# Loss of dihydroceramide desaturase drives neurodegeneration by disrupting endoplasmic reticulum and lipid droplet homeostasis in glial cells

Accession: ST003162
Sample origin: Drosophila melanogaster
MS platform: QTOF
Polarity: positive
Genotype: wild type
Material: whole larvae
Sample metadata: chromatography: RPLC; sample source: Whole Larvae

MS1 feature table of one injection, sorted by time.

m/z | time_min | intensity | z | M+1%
908.862 | 23.55 | 8.8e3 | 1 | 59
906.847 | 23.55 | 7.0e3 | 1 | 66
829.725 | 23.55 | 6.0e3 | 1 | 48
892.826 | 23.55 | 4.1e3 | 1 | 60
895.851 | 23.55 | 4.0e3 | 1 | 30
917.828 | 23.55 | 1.7e3 | - | -
946.879 | 23.56 | 8.5e3 | 1 | 69
891.812 | 23.56 | 3.2e3 | - | -
845.700 | 23.56 | 1.5e3 | 1 | 78
897.731 | 23.57 | 3.2e3 | 1 | 59
919.849 | 23.57 | 1.7e3 | - | -
944.858 | 23.57 | 1.6e3 | 1 | 48
986.910 | 23.57 | 5.7e3 | 1 | 68
907.772 | 23.57 | 5.2e3 | 1 | 62
972.894 | 23.57 | 3.7e3 | 1 | 76
929.829 | 23.57 | 1.8e3 | 1 | 74
923.744 | 23.58 | 1.9e3 | 1 | 66
869.755 | 23.63 | 1.8e3 | - | -
864.801 | 23.65 | 5.3e3 | 1 | 80
843.740 | 23.66 | 1.7e3 | - | -
840.791 | 23.66 | 1.5e3 | - | -
838.785 | 23.68 | 7.9e3 | 1 | 58
890.817 | 23.68 | 1.8e3 | - | -
948.895 | 23.82 | 5.1e3 | 1 | 67
883.772 | 23.82 | 4.4e3 | 1 | 57
858.760 | 23.82 | 1.9e3 | - | -
962.910 | 23.82 | 7.7e3 | 1 | 69
936.894 | 23.82 | 6.5e3 | 1 | 63
138.128 | 23.82 | 1.5e3 | - | -
922.879 | 23.83 | 4.7e3 | 1 | 58
931.848 | 23.83 | 1.6e3 | - | -
857.756 | 23.84 | 3.3e3 | - | -
974.909 | 23.84 | 2.8e3 | - | -
988.925 | 23.85 | 3.8e3 | 1 | 68
909.788 | 23.86 | 2.2e3 | 1 | 72
975.913 | 23.87 | 1.6e3 | - | -
258.279 | 23.89 | 1.5e3 | - | -
893.833 | 23.92 | 1.6e3 | - | -
866.816 | 23.93 | 3.4e3 | 1 | 56
420.320 | 24.05 | 1.9e3 | - | -
964.926 | 24.07 | 5.4e3 | 1 | 65
990.943 | 24.07 | 1.8e3 | 1 | 74
950.910 | 24.08 | 3.3e3 | 1 | 75
885.787 | 24.09 | 3.1e3 | 1 | 68
906.848 | 24.10 | 5.4e3 | 1 | 72
932.863 | 24.11 | 1.9e3 | 1 | 77
82.945 | 24.11 | 1.5e3 | - | -
540.535 | 24.15 | 1.5e3 | - | -
806.796 | 24.15 | 1.5e3 | - | -
894.847 | 24.19 | 2.8e3 | 1 | 58
213.191 | 24.19 | 1.7e3 | - | -
920.864 | 24.21 | 1.5e3 | 1 | 78
74.096 | 24.23 | 1.7e3 | - | -
992.957 | 24.30 | 5.6e3 | 1 | 72
123.089 | 24.30 | 1.9e3 | - | -
978.941 | 24.31 | 3.5e3 | 1 | 74
913.818 | 24.31 | 2.7e3 | 1 | 57
960.894 | 24.31 | 1.5e3 | 1 | 75
420.323 | 24.32 | 1.6e3 | - | -
123.085 | 24.33 | 1.9e3 | - | -
934.878 | 24.35 | 2.0e3 | 1 | 89
834.826 | 24.36 | 1.8e3 | 1 | 49
923.882 | 24.38 | 1.7e3 | - | -
369.351 | 24.39 | 1.9e3 | - | -
922.879 | 24.40 | 3.0e3 | - | -
123.085 | 24.49 | 2.2e3 | - | -
936.895 | 24.51 | 4.1e3 | 1 | 58
118.150 | 24.51 | 1.6e3 | - | -
862.858 | 24.58 | 2.3e3 | 1 | 75
951.914 | 24.59 | 1.4e3 | - | -
123.088 | 24.60 | 2.4e3 | - | -
681.490 | 24.61 | 1.5e3 | - | -
950.910 | 24.62 | 2.2e3 | - | -
123.080 | 24.70 | 2.0e3 | - | -
964.925 | 24.71 | 2.2e3 | 1 | 76
290.269 | 24.72 | 1.7e3 | - | -
381.241 | 24.74 | 1.6e3 | - | -
388.263 | 24.77 | 1.5e3 | - | -
395.257 | 24.79 | 1.5e3 | - | -
890.890 | 24.79 | 4.2e3 | 1 | 70
123.086 | 24.83 | 1.8e3 | - | -
59.060 | 24.88 | 1.6e3 | - | -
992.958 | 24.91 | 1.5e3 | 1 | 60
123.089 | 24.94 | 2.6e3 | - | -
276.196 | 24.95 | 1.5e3 | - | -
74.096 | 24.97 | 1.7e3 | - | -
258.279 | 25.01 | 1.5e3 | - | -
344.232 | 25.03 | 1.5e3 | - | -
388.264 | 25.07 | 1.5e3 | - | -
275.278 | 25.07 | 1.4e3 | - | -
432.284 | 25.14 | 1.6e3 | - | -
496.421 | 25.25 | 1.6e3 | - | -
123.088 | 25.33 | 2.3e3 | - | -
274.156 | 25.40 | 1.5e3 | - | -
388.262 | 25.57 | 1.5e3 | - | -
84.960 | 25.59 | 1.9e3 | - | -
82.945 | 25.94 | 1.5e3 | - | -
258.279 | 26.00 | 1.6e3 | - | -
123.088 | 26.05 | 2.6e3 | - | -
493.408 | 26.11 | 1.6e3 | - | -
138.128 | 26.28 | 1.5e3 | - | -
92.012 | 26.32 | 1.5e3 | - | -
415.212 | 26.48 | 1.5e3 | - | -
420.323 | 26.70 | 1.5e3 | - | -
